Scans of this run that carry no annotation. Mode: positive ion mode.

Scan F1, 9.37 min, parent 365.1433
(107.9656, 92);(192.9393, 64);(195.1175, 64);(243.1007, 100);(279.1268, 58);(333.2211, 53);(363.0841, 53)

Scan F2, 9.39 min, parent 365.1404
(107.9688, 2);(108.9692, 2);(179.0898, 2);(194.1134, 2);(195.1229, 2);(197.0774, 2);(233.0050, 2);(243.0997, 7);(282.9572, 1);(289.1904, 2);(365.1356, 100)

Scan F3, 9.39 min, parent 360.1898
(91.0553, 6);(105.0344, 33);(106.0400, 13);(107.9673, 13);(129.9869, 9);(163.0750, 100);(164.0791, 12);(190.9080, 6);(191.9258, 7);(200.9760, 8);(217.0869, 7);(237.1505, 7)

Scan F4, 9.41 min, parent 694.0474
(115.1131, 78);(117.0903, 61);(173.1525, 85);(175.1330, 100);(193.0568, 54);(231.1966, 68);(289.2341, 81);(365.1261, 56);(679.6644, 57);(685.0272, 96);(685.5276, 76);(687.5014, 63);(692.2123, 68);(692.5296, 76)

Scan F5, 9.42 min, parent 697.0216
(115.1120, 10);(117.0919, 22);(173.1517, 12);(175.1362, 12);(269.7247, 16);(387.2763, 9);(685.0162, 9);(685.5217, 9);(693.5281, 73);(693.8629, 12);(694.0321, 100);(694.5361, 31);(695.0283, 28);(697.0114, 27)

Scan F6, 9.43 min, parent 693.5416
(115.1108, 4);(117.0935, 5);(173.1529, 9);(175.1328, 3);(231.1963, 4);(272.1870, 3);(298.7356, 6);(371.2358, 3);(685.0201, 12);(685.5170, 6);(686.0220, 3);(688.0162, 5);(688.5021, 3);(693.5313, 100)

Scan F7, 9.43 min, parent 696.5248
(115.1141, 16);(117.0949, 8);(173.1537, 38);(233.1853, 9);(685.0129, 18);(685.5202, 12);(686.0248, 18);(687.4854, 12);(693.0368, 9);(693.5308, 97);(693.8603, 10);(694.0341, 100);(694.1896, 9);(694.5329, 74)

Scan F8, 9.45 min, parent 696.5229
(115.1120, 8);(117.0924, 12);(173.1547, 12);(231.1984, 5);(233.1728, 3);(291.2182, 3);(327.7636, 4);(685.0186, 8);(685.5243, 7);(686.5239, 4);(693.5310, 92);(694.0323, 100);(694.1984, 5);(694.5353, 37)

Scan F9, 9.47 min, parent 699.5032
(173.1538, 5);(214.1589, 5);(231.1957, 7);(233.1797, 4);(429.2850, 5);(487.3192, 4);(680.4735, 4);(687.4893, 4);(688.0007, 5);(696.0109, 96);(696.5095, 100);(696.7822, 4);(697.0132, 60);(697.5179, 29)

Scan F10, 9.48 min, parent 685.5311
(115.1137, 46);(117.0908, 48);(173.1530, 66);(231.1960, 100);(233.1733, 32);(269.7192, 55);(270.2167, 27);(298.7396, 83);(365.1369, 31);(676.4988, 28);(678.4853, 29);(682.1743, 27);(682.5161, 32);(683.8323, 49)

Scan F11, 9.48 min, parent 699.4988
(115.1133, 4);(117.0906, 5);(173.1534, 9);(214.1549, 4);(687.4948, 3);(687.9985, 6);(695.5321, 4);(696.0095, 81);(696.4365, 4);(696.5095, 100);(697.0129, 70);(697.2444, 3);(697.5123, 16);(699.4900, 25)

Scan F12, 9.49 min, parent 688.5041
(115.1109, 44);(116.1143, 34);(117.0913, 29);(173.1537, 78);(231.1924, 31);(233.1741, 32);(269.7275, 46);(270.2197, 24);(298.7363, 35);(328.2619, 33);(685.0139, 84);(685.5179, 100);(686.0253, 62);(686.5139, 35)

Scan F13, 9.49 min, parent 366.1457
(197.9800, 12);(243.0993, 12);(299.8353, 12);(324.3352, 11);(362.9386, 8);(364.2177, 12);(366.1411, 100)

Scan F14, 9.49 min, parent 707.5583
(108.0683, 11);(173.1540, 13);(244.1608, 11);(365.1363, 100);(366.1436, 29);(405.3427, 11);(540.1194, 11);(591.3813, 10);(674.5273, 11);(703.9957, 17);(704.4949, 29);(704.9958, 30);(705.5049, 12);(705.9907, 12)

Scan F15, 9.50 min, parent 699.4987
(115.1126, 5);(173.1533, 5);(214.1558, 2);(243.1796, 2);(687.9973, 3);(696.0079, 56);(696.5114, 100);(697.0111, 49);(697.5129, 14);(699.4888, 15)

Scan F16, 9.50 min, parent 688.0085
(115.1128, 30);(117.0929, 21);(173.1528, 84);(175.1341, 24);(231.1980, 51);(233.1768, 33);(243.1799, 23);(269.7169, 21);(272.1985, 23);(289.2411, 28);(685.0161, 100);(685.4538, 22);(685.5162, 74);(686.0172, 83)

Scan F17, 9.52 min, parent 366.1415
(107.9670, 8);(129.9892, 9);(133.0856, 8);(363.9571, 7);(366.1378, 100)

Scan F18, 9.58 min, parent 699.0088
(115.1108, 5);(173.1529, 13);(214.1539, 3);(243.1772, 3);(272.1925, 3);(369.2617, 3);(687.9858, 4);(688.0323, 3);(688.4875, 3);(695.0448, 4);(695.5396, 6);(696.0089, 94);(696.5116, 100);(697.0117, 54)

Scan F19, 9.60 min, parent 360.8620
(105.0332, 11);(107.9663, 9);(109.9781, 5);(135.0492, 5);(163.0759, 100);(164.0794, 11);(191.9286, 5);(192.9472, 14);(234.9026, 6);(252.9019, 7);(275.0132, 5);(343.1517, 13);(344.1587, 8);(359.1058, 6)

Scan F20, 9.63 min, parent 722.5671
(115.1094, 80);(116.1206, 26);(117.0926, 100);(173.1534, 48);(233.1717, 27);(429.2784, 27);(466.8295, 25);(496.8333, 34);(714.0461, 25);(714.5505, 30);(715.5320, 34);(719.5080, 50);(720.1971, 37);(720.6339, 26)

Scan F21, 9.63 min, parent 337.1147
(107.9664, 100);(184.8878, 53);(335.2059, 75);(335.3079, 63)

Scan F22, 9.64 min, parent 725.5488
(115.1129, 9);(117.0927, 17);(173.1499, 11);(205.1436, 7);(233.1814, 17);(337.1040, 10);(365.1375, 12);(401.2945, 7);(480.3759, 7);(714.0472, 12);(715.5562, 7);(722.5535, 100);(723.0551, 56);(723.5554, 51)

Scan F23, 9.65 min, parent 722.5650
(115.1111, 42);(117.0906, 100);(173.1553, 91);(175.1311, 27);(233.1748, 28);(259.2139, 22);(328.2704, 23);(443.8419, 23);(714.0362, 65);(714.5458, 35);(719.8036, 24);(720.5392, 43);(720.8643, 29);(721.0630, 22)

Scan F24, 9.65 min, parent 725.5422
(115.1123, 9);(117.0943, 10);(173.1573, 18);(174.1572, 7);(231.1991, 6);(232.1967, 7);(233.1761, 6);(714.0530, 9);(714.5266, 9);(716.5090, 6);(722.5524, 75);(723.0559, 100);(723.5513, 51);(725.5330, 53)

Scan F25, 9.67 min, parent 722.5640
(115.1128, 4);(117.0914, 8);(173.1534, 13);(175.1345, 4);(233.1749, 2);(485.3472, 2);(705.1038, 2);(714.0449, 7);(714.5410, 2);(715.0428, 3);(717.0302, 2);(720.2321, 2);(721.0465, 2);(722.5538, 100)

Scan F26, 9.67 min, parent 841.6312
(115.1121, 22);(117.0885, 17);(157.1233, 12);(173.1519, 14);(175.1332, 9);(231.1926, 13);(412.8019, 7);(615.7878, 6);(670.4493, 7);(838.6393, 67);(838.7804, 7);(839.1356, 100);(839.6354, 42);(839.7122, 8)

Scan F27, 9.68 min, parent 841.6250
(115.1128, 4);(173.1544, 9);(175.1302, 5);(231.1965, 7);(289.2401, 4);(327.7619, 3);(371.2535, 4);(727.5074, 4);(837.8649, 3);(838.1232, 5);(838.6329, 100);(839.1382, 68);(839.6379, 46);(841.6166, 56)

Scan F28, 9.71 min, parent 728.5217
(115.1129, 8);(173.1540, 10);(174.1549, 5);(214.1523, 4);(231.1927, 4);(243.1774, 4);(680.4504, 3);(724.5596, 3);(724.9531, 4);(725.0289, 74);(725.5306, 100);(725.8238, 3);(726.0309, 59);(726.5314, 24)

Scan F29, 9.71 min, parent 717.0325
(115.1107, 57);(117.0888, 34);(159.1338, 22);(173.1534, 71);(175.1324, 34);(231.1947, 25);(233.1766, 71);(269.7072, 26);(298.7386, 34);(336.7666, 30);(472.0191, 22);(521.3940, 26);(714.0398, 100);(714.5379, 95)

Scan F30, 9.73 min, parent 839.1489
(115.1113, 45);(117.0909, 31);(173.1534, 100);(174.1596, 31);(175.1365, 26);(175.9509, 24);(214.1560, 20);(231.1958, 50);(233.1761, 20);(365.1250, 28);(830.1158, 26);(832.5986, 21);(836.6140, 29);(837.6056, 23)

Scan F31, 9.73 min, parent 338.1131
(130.9817, 30);(206.1299, 26);(251.0683, 25);(252.2005, 30);(338.1089, 100)

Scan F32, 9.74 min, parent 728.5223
(115.1119, 3);(173.1537, 5);(174.1570, 2);(214.1559, 3);(429.2846, 4);(717.0289, 2);(717.5184, 3);(725.0295, 56);(725.5342, 100);(726.0333, 55);(726.5343, 17)

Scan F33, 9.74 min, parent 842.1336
(115.1116, 12);(117.0925, 19);(173.1544, 20);(174.1573, 10);(231.1980, 11);(233.1770, 10);(347.2855, 8);(369.2613, 7);(838.6333, 100);(839.1387, 68);(839.6344, 47);(839.7745, 7);(840.1356, 46);(840.6253, 16)

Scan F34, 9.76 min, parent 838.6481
(115.0742, 23);(115.1126, 94);(117.0901, 96);(173.1534, 100);(175.1360, 37);(231.1955, 47);(233.1771, 34);(289.2374, 36);(291.2148, 25);(347.2826, 28);(507.3781, 21);(717.7943, 25);(728.0040, 35);(784.2544, 22)

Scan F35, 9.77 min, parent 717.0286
(107.9693, 18);(115.1123, 28);(116.1163, 25);(117.0910, 25);(173.1534, 62);(174.1581, 18);(231.1996, 22);(272.2065, 20);(289.2409, 18);(299.2448, 22);(327.7639, 30);(714.0359, 57);(714.5432, 100);(715.0433, 42)

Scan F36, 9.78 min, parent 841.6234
(115.1122, 12);(117.0921, 21);(159.1366, 7);(173.1539, 19);(231.1951, 18);(251.1894, 9);(311.2140, 11);(727.5196, 9);(838.6356, 100);(839.1360, 98);(839.5661, 8);(839.6411, 73);(839.9751, 8);(841.6129, 65)

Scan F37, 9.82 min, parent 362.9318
(105.0329, 76);(106.0361, 39);(119.0828, 35);(158.9649, 57);(163.0744, 72);(164.0787, 100);(226.9471, 37);(243.0968, 26);(347.3254, 41)

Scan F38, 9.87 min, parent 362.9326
(105.0348, 42);(151.0949, 29);(158.9614, 19);(163.0757, 100);(164.0761, 22);(205.8903, 27);(226.9535, 45)

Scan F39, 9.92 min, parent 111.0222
(74.9055, 17);(91.0106, 19);(92.0041, 17);(97.9540, 15);(98.0125, 42);(98.9622, 10);(98.9818, 16);(99.0150, 24);(100.0149, 100);(101.0157, 19);(109.0206, 58);(111.0220, 18)

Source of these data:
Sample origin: Homo sapiens
Acquired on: maXis
Study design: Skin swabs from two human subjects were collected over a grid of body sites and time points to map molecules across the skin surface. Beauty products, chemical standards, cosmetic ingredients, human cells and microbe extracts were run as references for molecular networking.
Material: skin swab
Data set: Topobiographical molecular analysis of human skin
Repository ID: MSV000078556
